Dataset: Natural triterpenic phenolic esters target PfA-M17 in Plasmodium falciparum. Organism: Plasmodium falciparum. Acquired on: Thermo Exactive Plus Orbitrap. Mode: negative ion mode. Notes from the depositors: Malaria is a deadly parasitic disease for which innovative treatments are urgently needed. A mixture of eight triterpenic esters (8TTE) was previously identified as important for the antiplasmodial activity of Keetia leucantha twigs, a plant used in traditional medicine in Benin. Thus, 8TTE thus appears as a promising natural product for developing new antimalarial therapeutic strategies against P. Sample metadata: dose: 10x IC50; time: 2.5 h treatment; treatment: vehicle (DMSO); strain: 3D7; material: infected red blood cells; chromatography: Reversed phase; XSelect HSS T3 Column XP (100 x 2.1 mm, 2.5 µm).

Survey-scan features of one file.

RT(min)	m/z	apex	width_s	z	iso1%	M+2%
20.06	403.237	1.2e6	7	-	-	-
20.06	492.381	9.9e5	4	1	28	-
20.06	307.203	9.6e5	5	-	-	-
20.06	407.256	8.8e5	8	-	-	-
20.06	446.275	7.6e5	4	-	-	-
20.06	386.303	6.4e5	10	-	-	-
20.06	498.290	5.9e5	3	-	-	-
20.06	708.518	5.8e5	4	-	-	-
20.06	402.266	5.3e5	7	-	-	-
20.06	668.559	5.2e5	64	-	-	-
20.06	692.523	4.8e5	4	-	-	-
20.06	426.299	4.8e5	13	-	-	-
20.07	306.208	3.6e6	5	1	17	-
20.07	354.265	3.0e6	5	1	22	-
20.07	640.491	1.8e6	4	1	33	-
20.07	455.313	1.4e6	29	1	29	-
20.07	378.265	1.3e6	5	1	23	-
20.07	284.187	9.5e5	6	-	-	-
20.07	326.249	7.3e5	4	-	-	-
20.07	407.328	6.4e5	6	-	-	-
20.07	609.449	6.3e5	3	-	-	-
20.07	592.543	5.0e5	4	-	-	-
20.07	313.166	4.8e5	3	-	-	-
20.08	286.203	1.4e6	8	-	-	-
20.08	345.240	1.0e6	8	-	-	-
20.08	410.303	6.9e5	7	-	-	-
20.08	375.250	6.8e5	7	-	-	-
20.09	409.308	4.3e6	6	1	23	-
20.09	297.219	2.8e6	8	1	18	-
20.09	348.218	1.7e6	7	1	21	-
20.09	288.218	1.6e6	5	-	-	-
20.09	423.287	1.3e6	35	-	-	-
20.09	304.169	1.1e6	4	-	-	-
20.10	554.527	1.4e6	6	1	33	-
20.10	495.345	6.7e5	17	-	-	-
20.12	335.271	1.8e6	7	1	24	-
20.12	465.370	1.6e6	6	1	29	-
20.12	526.387	1.1e6	7	1	32	-
20.12	253.192	8.5e5	7	-	-	-
20.12	493.329	7.3e5	11	-	-	-
20.13	358.260	2.8e6	7	1	21	-
20.13	479.386	2.1e6	6	1	26	-
20.13	372.287	1.3e6	6	-	-	-
20.13	373.263	7.9e5	6	-	-	-
20.13	341.197	6.7e5	8	-	-	-
20.13	454.329	5.5e5	15	-	-	-
20.14	339.302	8.3e5	7	-	-	-
20.15	365.281	2.8e6	10	1	22	-
20.15	302.234	2.7e6	4	1	17	-
20.15	398.292	8.8e5	31	-	-	-
20.15	361.271	3.5e6	4	1	20	-
20.15	401.258	2.0e6	5	1	19	33
20.15	461.303	1.1e6	6	1	26	-
20.15	320.200	9.6e5	10	-	-	-
20.15	592.434	8.4e5	6	-	-	-
20.16	650.512	7.1e5	5	1	32	-
20.16	390.248	5.0e5	7	-	-	-
20.18	292.192	4.1e6	6	1	18	-
20.18	338.271	1.5e6	8	1	20	-
20.18	430.329	8.9e5	15	-	-	-
20.18	511.376	7.5e5	22	-	-	-
20.18	569.454	6.1e5	5	-	-	-
20.18	297.207	4.9e5	4	-	-	-
20.19	346.240	1.3e6	6	-	-	-
20.19	313.214	1.2e6	10	-	-	-
20.19	465.298	1.2e6	13	1	27	-
20.19	373.235	1.1e6	10	-	-	-
20.20	453.298	2.0e6	7	1	22	-
20.20	567.439	1.5e6	4	1	35	-
20.20	347.234	1.5e6	8	1	22	-
20.20	654.543	9.4e5	5	-	-	-
20.20	433.346	8.4e5	6	-	-	-
20.20	433.271	5.8e5	9	-	-	-
20.20	251.177	5.3e5	4	-	-	-
20.20	378.338	5.1e5	6	-	-	-
20.20	475.318	4.7e5	7	-	-	-
20.21	393.277	4.9e6	7	1	24	-
20.21	296.223	2.3e6	5	1	19	-
20.21	378.266	1.3e6	6	1	22	-
20.21	484.376	1.3e6	5	1	27	-
20.22	371.292	4.6e6	11	1	20	-
20.22	318.185	3.1e6	6	1	17	32
20.22	509.360	2.0e6	6	1	33	-
20.22	405.276	1.5e6	20	1	28	-
20.22	562.423	1.2e6	4	1	34	-
20.22	482.361	6.6e5	6	-	-	-
20.22	400.234	6.5e5	6	-	-	-
20.22	341.226	6.2e5	6	-	-	-
20.22	429.370	5.0e5	8	-	-	-
20.22	367.213	4.8e5	4	-	-	-
20.23	448.307	1.6e6	4	1	28	-
20.23	417.276	6.3e5	22	-	-	-
20.24	330.265	7.2e5	6	-	-	-
20.25	429.297	3.8e6	15	1	26	-
20.25	380.245	1.9e6	6	1	23	-
20.25	481.402	1.6e6	6	1	32	-
20.25	515.334	7.1e5	7	-	-	-
20.26	270.208	4.4e6	7	1	16	-
20.26	398.255	3.6e6	11	1	24	-
20.26	465.370	3.1e6	4	1	25	-
20.26	412.271	2.1e6	6	1	20	-
20.26	405.253	1.4e6	6	-	-	-
20.26	596.429	6.6e5	7	-	-	-
20.26	546.428	6.5e5	4	-	-	-
20.26	447.324	6.4e5	6	-	-	-
20.26	277.229	6.1e5	4	-	-	-
20.26	553.423	5.7e5	5	-	-	-
20.27	408.276	2.6e6	4	1	24	-
20.27	416.266	1.6e6	7	1	22	-
20.27	537.428	1.0e6	4	1	31	-
20.27	473.279	8.5e5	7	-	-	-
20.27	400.307	7.5e5	7	-	-	-
20.27	497.324	7.2e5	6	-	-	-
20.28	354.266	4.7e6	6	1	21	-
20.28	309.255	3.3e6	4	1	18	-
20.28	401.302	3.0e6	8	1	23	-
20.28	371.255	2.5e6	8	1	20	12
20.28	288.218	2.0e6	6	1	18	-
20.28	302.190	2.0e6	5	1	25	33
20.28	533.433	1.6e6	4	1	35	-
20.28	469.329	1.6e6	16	1	26	-
20.28	493.365	1.2e6	6	1	29	-
20.28	551.444	7.3e5	4	-	-	-
20.28	497.397	7.3e5	8	-	-	-
20.28	362.254	6.5e5	6	-	-	-
20.28	353.318	6.4e5	6	-	-	-
20.28	445.292	5.4e5	7	-	-	-
20.28	408.312	5.2e5	4	-	-	-
20.29	345.232	1.7e6	4	1	17	38
20.29	437.303	1.6e6	57	1	29	-
20.29	310.239	1.3e6	6	-	-	-
20.29	431.292	7.6e5	6	-	-	-
20.29	472.412	6.5e5	24	-	-	-
20.29	444.308	6.0e5	7	-	-	-
20.29	549.428	5.0e5	6	-	-	-
20.29	337.208	4.7e5	6	-	-	-
20.29	439.274	6.5e5	5	-	-	-
20.29	269.212	4.8e5	7	-	-	-
20.30	463.319	3.3e6	6	1	29	-
20.31	441.334	1.5e6	11	1	28	-
20.31	568.543	9.9e5	7	1	38	-
20.31	401.266	9.4e5	6	-	-	-
20.32	283.239	4.9e6	7	1	18	-
20.32	350.234	3.0e6	7	1	20	-
20.32	387.287	2.3e6	9	1	21	-
20.32	416.277	4.8e5	6	-	-	-
20.33	619.437	2.4e6	3	1	35	-
20.33	334.239	1.4e6	8	1	22	-
20.33	391.274	7.9e5	16	-	-	-
20.33	415.355	5.5e5	11	-	-	-
20.34	329.245	1.0e6	10	-	-	-
20.35	335.234	4.2e6	5	1	22	-
20.35	410.303	7.3e5	6	-	-	-
20.35	433.248	6.8e5	5	-	-	-
20.36	334.239	1.4e6	21	1	22	66
20.36	443.386	7.4e5	6	-	-	-
20.37	385.308	1.5e6	8	1	24	-
20.37	466.366	1.4e6	5	1	26	-
20.38	297.255	4.0e6	4	1	17	-
20.38	333.232	2.8e6	4	-	-	-
20.38	333.227	6.1e5	4	-	-	-
20.39	435.287	2.2e6	10	1	27	-
20.39	340.213	2.1e6	13	1	19	-
20.39	335.229	8.2e5	5	-	-	-
20.39	434.292	6.6e5	6	-	-	-
20.39	415.309	5.9e5	10	-	-	-
20.39	457.402	5.6e5	8	-	-	-
20.39	493.402	5.2e5	31	-	-	-
20.40	465.298	1.6e6	6	1	26	-
20.40	461.303	1.4e6	9	1	25	-
20.40	374.255	1.2e6	22	-	-	-
20.40	375.242	9.2e5	6	-	-	-
20.40	479.314	8.6e5	26	1	29	-
20.40	420.276	6.3e5	6	-	-	-
20.40	297.153	6.1e5	7	-	-	-
20.41	437.339	2.4e6	6	1	26	-
20.41	279.244	7.9e5	4	-	-	-
20.41	354.313	7.6e5	4	-	-	-
20.41	390.290	6.6e5	4	-	-	-
20.42	414.334	2.3e6	6	1	26	-
20.42	407.281	6.7e5	4	1	27	-
20.43	308.224	1.2e6	8	1	20	-
20.43	364.261	6.0e5	6	-	-	-
20.44	262.182	3.2e6	6	1	16	-
20.44	400.271	6.4e5	9	-	-	-
20.44	265.181	5.6e5	8	-	-	-
20.44	336.255	9.4e5	33	-	-	-
20.44	640.492	5.6e5	5	-	-	-
20.44	610.481	5.2e5	5	-	-	-
20.45	570.449	9.2e5	5	1	35	-
20.45	624.497	6.7e5	6	1	41	-
20.46	332.225	3.7e6	10	-	-	-
20.46	376.233	2.3e6	5	1	16	-
20.47	343.297	3.3e6	5	1	22	-
20.47	375.236	1.3e6	5	-	-	-
20.47	331.261	1.1e6	4	-	-	-
20.47	471.381	1.0e6	7	1	24	-
20.47	331.229	7.7e5	5	-	-	-
20.47	612.496	5.2e5	35	-	-	-
20.48	368.245	2.8e6	6	1	21	-
20.49	397.308	3.7e6	6	1	23	-
20.49	393.349	1.1e6	5	1	24	-
20.49	347.235	1.0e6	5	1	28	-
20.50	407.292	2.2e6	6	1	25	-
20.50	250.182	1.4e6	12	1	17	-
20.50	373.263	8.8e5	5	-	-	-
20.50	428.266	6.8e5	10	-	-	-
20.51	425.339	3.5e6	6	1	24	-
20.51	414.298	2.1e6	7	1	25	11
20.51	467.313	1.1e6	8	1	26	-
20.51	371.328	9.1e5	5	1	23	-
20.51	413.284	6.5e5	5	-	-	-
20.51	447.308	5.7e5	8	-	-	-
20.51	397.344	4.8e5	6	-	-	-
20.52	340.250	3.9e6	17	1	21	-
20.52	455.386	2.1e6	7	1	28	-
20.52	422.292	1.0e6	13	1	27	-
20.52	457.291	6.1e5	5	-	-	-
20.52	401.258	5.9e5	8	-	-	-
20.52	356.281	4.8e5	6	-	-	-
20.53	365.281	2.6e6	6	1	21	-
20.53	469.438	9.5e5	10	1	28	-
20.53	321.219	5.6e5	5	-	-	-
20.54	375.266	2.5e6	6	1	27	-
20.55	307.240	9.5e5	6	1	21	-
20.56	320.224	1.9e6	6	1	20	-
20.56	346.203	1.6e6	12	1	22	-
20.56	298.239	1.4e6	7	1	17	-
20.56	535.376	5.9e5	6	-	-	-
20.56	676.164	5.6e5	10	1	40	-
20.58	302.234	3.5e6	5	1	17	-
20.58	389.282	7.3e5	6	1	31	-
20.58	429.370	4.9e5	7	-	-	-
20.59	481.402	2.2e6	13	1	32	-
20.59	416.266	1.2e6	7	1	22	-
20.59	477.334	9.7e5	6	1	26	-
20.59	346.260	4.0e6	5	1	19	-
20.59	523.376	3.9e6	6	1	32	5
20.59	323.271	6.6e5	16	-	-	-
20.60	454.330	7.8e5	7	1	24	-
20.60	366.266	6.9e5	19	-	-	-
20.61	349.250	2.5e6	6	1	21	-
20.61	309.175	1.5e6	5	1	18	-
20.61	269.213	8.2e5	6	-	-	-
20.61	491.350	5.4e5	16	-	-	-
20.62	316.250	1.1e6	5	1	16	-
20.62	254.249	8.7e5	5	-	-	-
20.62	461.324	4.8e5	5	-	-	-
20.63	410.292	6.3e5	5	-	-	-
20.63	331.240	4.7e5	6	-	-	-
20.64	385.344	3.4e6	5	1	23	-
20.64	370.260	2.3e6	6	1	22	-
20.64	419.293	2.0e6	12	1	18	-
20.64	476.387	1.3e6	6	1	28	-
20.64	447.362	6.5e5	5	-	-	-
20.64	403.238	6.4e5	7	-	-	-
20.65	427.282	4.7e6	6	1	25	6
20.65	441.334	2.2e6	6	1	26	-
20.65	383.292	2.1e6	15	-	-	-
20.65	389.258	1.7e6	7	1	18	33
20.65	252.161	1.1e6	6	-	-	-
20.65	511.376	6.8e5	14	-	-	-
20.65	440.314	4.9e5	6	-	-	-
20.66	452.387	1.8e6	6	1	25	-
20.66	449.303	1.6e6	6	1	29	-
20.66	353.318	1.2e6	6	1	25	-
20.66	443.313	8.2e5	7	-	-	-
20.66	325.185	7.6e5	12	-	-	-
20.66	526.460	7.1e5	12	1	29	-
20.66	321.255	6.4e5	6	-	-	-
20.67	415.318	4.1e6	8	1	23	-
20.67	348.255	2.4e6	6	1	23	-
20.67	321.219	6.1e5	7	-	-	-
20.67	279.164	5.7e5	4	-	-	-
20.68	355.297	1.8e6	7	1	24	-
20.68	413.339	9.5e5	6	1	25	-
20.68	445.308	8.4e5	6	1	28	-
20.69	361.263	3.3e6	5	1	21	30
20.69	325.287	2.6e6	5	1	22	-
20.69	310.239	7.6e5	6	-	-	-
20.69	440.302	5.9e5	5	-	-	-
20.70	386.292	4.1e6	5	1	22	-
20.70	391.274	1.1e6	7	-	-	-
20.70	388.227	7.8e5	5	1	21	-
20.71	465.334	2.5e6	6	1	27	-
20.71	279.233	1.3e6	10	1	18	-
20.72	311.169	1.1e6	8	1	20	-
20.73	302.234	2.1e6	5	1	17	-
20.74	296.223	4.9e6	6	1	17	-
20.74	277.181	2.3e6	6	1	18	-
20.74	379.297	8.8e5	13	-	-	-
20.74	357.240	1.9e6	5	1	21	-
20.74	412.290	5.8e5	11	-	-	-
20.75	353.201	8.7e5	5	-	-	-
20.75	537.392	8.6e5	14	1	30	-
20.76	399.323	4.3e6	15	1	24	-
20.76	439.282	1.1e6	6	1	24	-
20.76	379.261	1.1e6	6	1	25	-
20.76	459.300	6.8e5	14	-	-	-
20.76	415.355	4.8e5	11	-	-	-
20.77	466.366	1.0e6	6	1	24	-
20.77	596.575	6.3e5	6	1	45	-
20.77	368.329	5.3e5	7	-	-	-
20.77	384.296	4.8e5	15	-	-	-
20.78	271.228	8.1e5	6	-	-	-
20.78	404.306	7.7e5	5	-	-	-
20.78	517.440	5.8e5	8	1	32	-
20.79	262.182	2.2e6	5	1	18	-
20.79	256.192	1.6e6	5	1	15	-
20.80	455.423	3.4e6	8	1	29	-
20.80	285.255	4.8e5	4	-	-	-
20.81	439.319	4.0e6	6	1	24	-
20.81	449.303	2.4e6	5	1	28	-
20.81	447.308	1.4e6	10	-	-	-
20.81	453.371	1.4e6	10	1	28	-
20.81	373.308	1.2e6	5	1	18	-
20.81	322.239	1.2e6	10	1	20	-
20.81	403.297	1.1e6	9	-	-	-
20.81	473.324	9.3e5	5	1	22	-
20.81	493.366	8.9e5	19	1	28	-
20.81	652.565	8.1e5	25	-	-	-
20.81	321.232	7.4e5	4	-	-	-
20.81	380.281	7.2e5	12	-	-	-
20.81	293.188	6.4e5	4	-	-	-
20.81	311.296	6.1e5	18	-	-	-
20.81	424.355	5.3e5	6	-	-	-
20.82	413.376	9.3e5	10	1	25	-
20.82	498.429	5.1e5	10	-	-	-
20.83	447.360	5.2e5	11	-	-	-
20.84	507.417	1.1e6	23	1	29	-
20.84	373.263	7.1e5	8	-	-	-
20.84	250.153	5.5e5	8	-	-	-
20.85	455.350	1.1e6	15	1	26	-
20.85	414.287	7.9e5	15	1	27	-
20.85	421.381	7.7e5	15	1	27	-
20.86	359.256	4.4e6	6	1	21	-
20.86	445.308	1.3e6	5	1	28	-
20.87	269.224	4.4e6	8	1	16	-
20.87	481.329	2.4e6	6	1	27	-
20.87	352.250	1.9e6	14	1	21	-
20.87	264.197	1.3e6	20	1	17	-
20.87	392.245	7.1e5	6	-	-	-
20.88	357.313	1.7e6	6	1	23	-
20.88	469.329	1.6e6	14	1	26	-
20.88	417.334	9.5e5	6	1	25	-
20.89	404.269	1.1e6	6	-	-	-
20.89	456.345	6.5e5	10	-	-	-
20.89	412.271	3.8e6	5	1	25	-
20.89	470.369	5.5e5	7	-	-	-
20.90	556.470	2.1e6	25	-	-	-
20.90	390.266	1.8e6	5	1	19	-
20.90	451.319	1.6e6	23	1	26	-
20.91	453.334	2.7e6	7	1	29	-
20.91	407.329	1.9e6	8	1	26	-
20.91	345.249	7.9e5	11	1	32	-
20.92	482.361	7.5e5	9	1	29	-
20.92	343.242	5.5e5	6	-	-	-
20.92	363.243	5.0e5	7	-	-	-
20.93	432.385	1.9e6	6	1	30	-
20.93	387.249	4.8e5	6	-	-	-
20.94	342.266	2.5e6	5	1	20	-
20.94	443.305	1.3e6	6	1	29	24
20.94	540.476	5.4e5	23	-	-	-
20.95	429.334	3.0e6	6	1	27	7
20.95	443.386	2.7e6	5	1	27	-
20.95	373.271	7.8e5	6	-	-	-
20.95	431.313	7.0e5	8	-	-	-
20.95	363.266	6.3e5	21	-	-	-
20.96	430.282	2.9e6	5	1	25	-
20.96	483.381	1.4e6	5	1	29	-
20.96	557.474	7.1e5	25	-	-	-
20.96	347.271	5.9e5	5	-	-	-
20.97	623.512	8.9e5	4	1	37	-
20.97	554.491	8.0e5	76	1	36	-
20.97	779.628	5.0e5	5	1	53	-
20.98	258.208	1.9e6	4	1	16	-
20.98	459.309	6.4e5	5	-	-	-
20.99	713.581	4.3e6	4	1	43	10
20.99	477.317	1.9e6	6	1	22	-
20.99	568.434	1.6e6	6	1	32	-
20.99	435.287	1.0e6	5	1	24	24
20.99	476.320	1.0e6	6	-	-	-
20.99	335.271	8.3e5	12	1	29	-
20.99	653.524	4.9e5	5	-	-	-
21.00	357.277	1.7e6	7	1	20	-
21.00	432.313	1.4e6	5	1	15	95
21.00	743.592	1.3e6	4	1	51	-
21.00	262.182	9.7e5	6	-	-	-
21.00	449.340	9.7e5	14	-	-	-
21.00	461.324	7.7e5	8	1	27	-
21.00	250.145	6.5e5	4	-	-	-
21.01	626.512	4.1e6	4	1	35	7
21.01	334.240	3.2e6	5	1	22	-
21.01	407.269	9.0e5	5	-	-	-
21.01	376.263	7.4e5	6	-	-	-
21.01	468.334	6.2e5	7	-	-	-
21.01	598.445	4.9e5	6	-	-	-
21.01	727.597	4.8e5	4	1	48	-
21.02	656.523	2.0e6	4	1	40	-
21.02	499.376	8.5e5	7	1	27	-
